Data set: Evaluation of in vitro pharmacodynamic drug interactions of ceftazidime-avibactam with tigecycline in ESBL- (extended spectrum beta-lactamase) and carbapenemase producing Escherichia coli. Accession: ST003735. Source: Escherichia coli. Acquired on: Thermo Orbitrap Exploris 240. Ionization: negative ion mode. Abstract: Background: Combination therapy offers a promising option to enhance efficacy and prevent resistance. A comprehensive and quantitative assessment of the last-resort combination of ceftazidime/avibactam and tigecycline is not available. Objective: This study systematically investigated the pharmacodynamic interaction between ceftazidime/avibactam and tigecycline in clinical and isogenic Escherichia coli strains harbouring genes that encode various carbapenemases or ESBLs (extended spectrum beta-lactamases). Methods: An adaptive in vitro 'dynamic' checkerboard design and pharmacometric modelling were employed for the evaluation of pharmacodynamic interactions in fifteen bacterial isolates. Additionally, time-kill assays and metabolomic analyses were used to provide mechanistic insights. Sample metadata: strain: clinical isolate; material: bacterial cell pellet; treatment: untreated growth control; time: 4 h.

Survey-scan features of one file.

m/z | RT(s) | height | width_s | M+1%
65.015 | 265 | 6.5e5 | 5 | 3
109.041 | 265 | 3.0e5 | 2 | -
91.030 | 265 | 2.3e5 | 2 | -
107.036 | 265 | 1.9e5 | 2 | -
107.045 | 265 | 1.8e5 | 2 | -
124.052 | 265 | 1.6e5 | 2 | -
132.057 | 265 | 1.5e5 | 2 | -
179.038 | 265 | 1.2e5 | 11 | -
130.041 | 265 | 1.1e5 | 2 | -
157.052 | 265 | 1.1e5 | 2 | -
171.068 | 265 | 1.1e5 | 2 | -
120.057 | 265 | 9.5e4 | 2 | -
118.041 | 265 | 9.1e4 | 2 | -
133.052 | 265 | 8.8e4 | 2 | -
82.030 | 265 | 8.1e4 | 2 | -
186.079 | 265 | 8.1e4 | 6 | -
163.063 | 265 | 8.0e4 | 2 | -
105.046 | 265 | 7.1e4 | 3 | -
146.966 | 267 | 8.7e5 | 14 | -
136.863 | 267 | 1.4e5 | 6 | -
137.105 | 268 | 1.4e6 | 21 | -
155.002 | 269 | 4.1e5 | 4 | -
261.125 | 270 | 8.9e4 | 13 | -
179.038 | 271 | 1.1e5 | 16 | -
61.018 | 272 | 2.0e6 | 3 | -
83.025 | 272 | 7.8e5 | 4 | 3
109.041 | 272 | 2.4e5 | 4 | -
107.036 | 272 | 1.9e5 | 3 | -
145.052 | 272 | 1.7e5 | 3 | -
132.057 | 272 | 1.4e5 | 3 | -
124.052 | 272 | 1.3e5 | 4 | -
107.045 | 272 | 1.1e5 | 3 | -
133.052 | 272 | 1.1e5 | 3 | -
130.041 | 272 | 9.1e4 | 3 | -
92.025 | 272 | 8.8e4 | 4 | -
157.052 | 272 | 8.2e4 | 4 | -
118.041 | 272 | 8.2e4 | 3 | -
120.057 | 272 | 8.1e4 | 5 | -
65.999 | 272 | 7.7e4 | 3 | -
61.018 | 273 | 2.0e6 | 7 | -
137.105 | 274 | 1.7e6 | 6 | -
61.018 | 277 | 2.1e6 | 3 | -
106.041 | 277 | 8.0e5 | 3 | -
73.030 | 277 | 4.4e5 | 3 | -
83.025 | 277 | 4.3e5 | 49 | -
155.002 | 277 | 3.6e5 | 69 | -
156.991 | 279 | 3.6e5 | 11 | -
137.105 | 281 | 1.8e6 | 7 | 1
65.015 | 281 | 2.9e5 | 8 | -
180.924 | 282 | 2.1e5 | 56 | -
136.863 | 282 | 1.7e5 | 11 | -
168.836 | 284 | 3.3e5 | 21 | -
164.072 | 285 | 2.7e5 | 27 | -
182.922 | 286 | 8.6e4 | 35 | -
136.863 | 287 | 1.7e5 | 6 | -
73.030 | 288 | 8.8e5 | 12 | -
115.040 | 288 | 1.9e5 | 16 | -
60.018 | 288 | 1.1e5 | 3 | -
164.072 | 289 | 5.1e5 | 4 | -
153.065 | 290 | 4.8e5 | 6 | -
171.095 | 292 | 8.1e5 | 5 | -
150.042 | 293 | 9.6e4 | 9 | -
106.041 | 294 | 3.1e5 | 2 | -
65.015 | 294 | 2.9e5 | 22 | -
170.086 | 294 | 2.2e5 | 12 | -
170.123 | 294 | 1.4e5 | 2 | -
179.038 | 294 | 1.2e5 | 13 | -
61.987 | 294 | 7.1e4 | 6 | -
136.863 | 294 | 1.7e5 | 16 | -
130.087 | 295 | 4.6e5 | 34 | -
170.061 | 295 | 1.7e5 | 8 | -
222.044 | 295 | 4.1e5 | 9 | 9
170.122 | 296 | 2.1e5 | 7 | -
171.095 | 297 | 1.5e6 | 4 | 1
346.027 | 297 | 1.8e5 | 13 | 8
271.043 | 297 | 1.1e5 | 17 | -
388.074 | 297 | 8.7e4 | 22 | -
252.095 | 297 | 7.0e5 | 17 | -
356.172 | 297 | 4.2e5 | 21 | 20
134.866 | 297 | 2.2e5 | 73 | -
344.057 | 297 | 2.1e5 | 11 | -
228.051 | 297 | 1.2e5 | 19 | -
278.001 | 297 | 1.0e5 | 15 | -
133.992 | 297 | 8.8e4 | 27 | -
357.153 | 297 | 7.6e4 | 9 | -
164.072 | 298 | 2.1e6 | 9 | 10
169.089 | 298 | 1.7e6 | 11 | -
379.147 | 298 | 3.6e5 | 11 | 8
268.069 | 298 | 3.0e5 | 16 | -
328.081 | 298 | 8.7e4 | 14 | -
321.101 | 298 | 7.3e4 | 23 | -
238.079 | 298 | 7.1e4 | 19 | -
153.065 | 298 | 1.4e6 | 12 | 3
363.173 | 298 | 6.6e5 | 11 | 7
254.070 | 298 | 1.9e5 | 7 | -
171.089 | 298 | 1.7e5 | 11 | -
312.104 | 298 | 1.5e5 | 14 | 14
445.176 | 298 | 1.1e5 | 12 | -
308.127 | 298 | 8.8e4 | 12 | -
572.228 | 298 | 7.6e4 | 10 | -
376.153 | 299 | 2.4e5 | 11 | 13
346.054 | 299 | 1.2e5 | 11 | -
423.182 | 299 | 8.7e4 | 12 | 21
147.045 | 299 | 8.0e4 | 11 | -
309.952 | 299 | 7.9e4 | 14 | -
255.070 | 300 | 4.6e5 | 17 | -
170.096 | 300 | 3.6e5 | 4 | 19
227.104 | 300 | 2.0e5 | 9 | -
461.150 | 300 | 8.9e4 | 14 | -
290.099 | 300 | 7.4e4 | 8 | -
73.030 | 300 | 8.0e5 | 8 | -
355.188 | 300 | 1.2e5 | 34 | 25
130.087 | 301 | 6.3e5 | 3 | -
168.836 | 301 | 3.4e5 | 10 | -
303.959 | 301 | 3.1e5 | 14 | -
305.956 | 302 | 3.8e5 | 15 | 7
170.060 | 302 | 8.5e4 | 6 | -
170.122 | 302 | 1.4e5 | 5 | -
179.038 | 303 | 9.7e4 | 4 | -
168.836 | 305 | 3.9e5 | 4 | -
346.160 | 305 | 8.5e4 | 13 | -
136.101 | 306 | 3.5e5 | 6 | -
330.186 | 306 | 1.5e5 | 17 | -
73.030 | 307 | 7.3e5 | 5 | -
61.018 | 310 | 2.1e6 | 2 | -
243.062 | 310 | 1.5e5 | 9 | 9
179.038 | 310 | 1.2e5 | 7 | -
225.796 | 311 | 1.2e5 | 31 | -
168.836 | 312 | 6.3e5 | 4 | -
223.799 | 312 | 1.8e5 | 41 | -
85.030 | 312 | 9.9e4 | 48 | -
233.093 | 312 | 9.6e4 | 8 | -
212.091 | 313 | 1.5e5 | 13 | -
311.070 | 313 | 7.9e4 | 8 | -
306.155 | 313 | 7.4e4 | 8 | -
219.108 | 314 | 8.8e5 | 14 | 4
297.198 | 314 | 3.1e5 | 10 | -
235.082 | 314 | 3.0e5 | 15 | -
221.801 | 314 | 1.7e5 | 39 | -
169.089 | 314 | 1.4e5 | 9 | -
295.094 | 314 | 1.3e5 | 12 | -
290.181 | 314 | 1.2e5 | 10 | -
270.971 | 314 | 1.2e5 | 15 | -
379.202 | 314 | 7.9e4 | 9 | -
136.101 | 315 | 8.9e5 | 9 | -
73.030 | 315 | 6.8e5 | 4 | -
343.166 | 315 | 2.3e5 | 11 | -
279.116 | 315 | 2.1e5 | 13 | -
313.172 | 315 | 1.7e5 | 9 | -
268.236 | 315 | 9.6e4 | 114 | -
313.931 | 315 | 8.5e4 | 31 | -
316.079 | 315 | 8.1e4 | 10 | -
136.863 | 315 | 1.7e5 | 11 | -
357.207 | 315 | 1.1e5 | 10 | 23
235.954 | 316 | 1.3e5 | 40 | -
274.966 | 316 | 7.3e4 | 12 | -
168.836 | 317 | 6.5e5 | 4 | -
89.024 | 318 | 3.0e5 | 53 | -
136.863 | 318 | 1.6e5 | 6 | -
164.058 | 318 | 1.7e5 | 11 | -
209.949 | 319 | 1.5e5 | 36 | -
61.018 | 320 | 2.0e6 | 4 | -
168.836 | 320 | 7.8e5 | 4 | -
73.030 | 320 | 6.3e5 | 4 | -
65.015 | 320 | 1.9e5 | 76 | -
89.024 | 322 | 3.3e5 | 3 | -
179.038 | 323 | 1.0e5 | 5 | -
89.024 | 323 | 2.8e5 | 5 | -
282.252 | 323 | 1.3e5 | 142 | -
182.922 | 323 | 7.3e4 | 10 | -
73.030 | 324 | 6.2e5 | 8 | -
201.848 | 324 | 2.6e5 | 9 | -
295.264 | 324 | 9.4e4 | 135 | -
170.833 | 325 | 1.8e6 | 33 | 5
168.836 | 325 | 1.1e6 | 25 | -
198.853 | 325 | 9.9e4 | 26 | -
61.018 | 325 | 2.0e6 | 3 | -
199.851 | 325 | 2.2e5 | 31 | -
176.826 | 325 | 1.0e5 | 5 | -
201.026 | 326 | 1.3e6 | 43 | -
180.924 | 326 | 1.9e5 | 18 | -
61.018 | 327 | 2.1e6 | 3 | -
172.830 | 327 | 7.7e5 | 37 | 10
199.849 | 327 | 4.0e5 | 28 | -
201.848 | 327 | 2.5e5 | 19 | -
195.855 | 328 | 1.3e6 | 28 | -
222.874 | 328 | 1.1e5 | 24 | -
197.852 | 329 | 1.5e6 | 28 | -
224.871 | 329 | 1.1e5 | 25 | -
242.078 | 330 | 8.7e4 | 10 | -
227.140 | 331 | 1.3e5 | 18 | -
176.826 | 332 | 9.8e4 | 8 | -
73.030 | 332 | 5.6e5 | 8 | -
174.827 | 332 | 1.3e5 | 38 | -
130.087 | 335 | 1.0e6 | 5 | -
61.018 | 336 | 2.1e6 | 4 | -
176.827 | 336 | 7.7e4 | 3 | -
106.041 | 337 | 2.1e5 | 3 | -
91.030 | 337 | 7.1e4 | 44 | -
174.829 | 339 | 3.2e5 | 40 | -
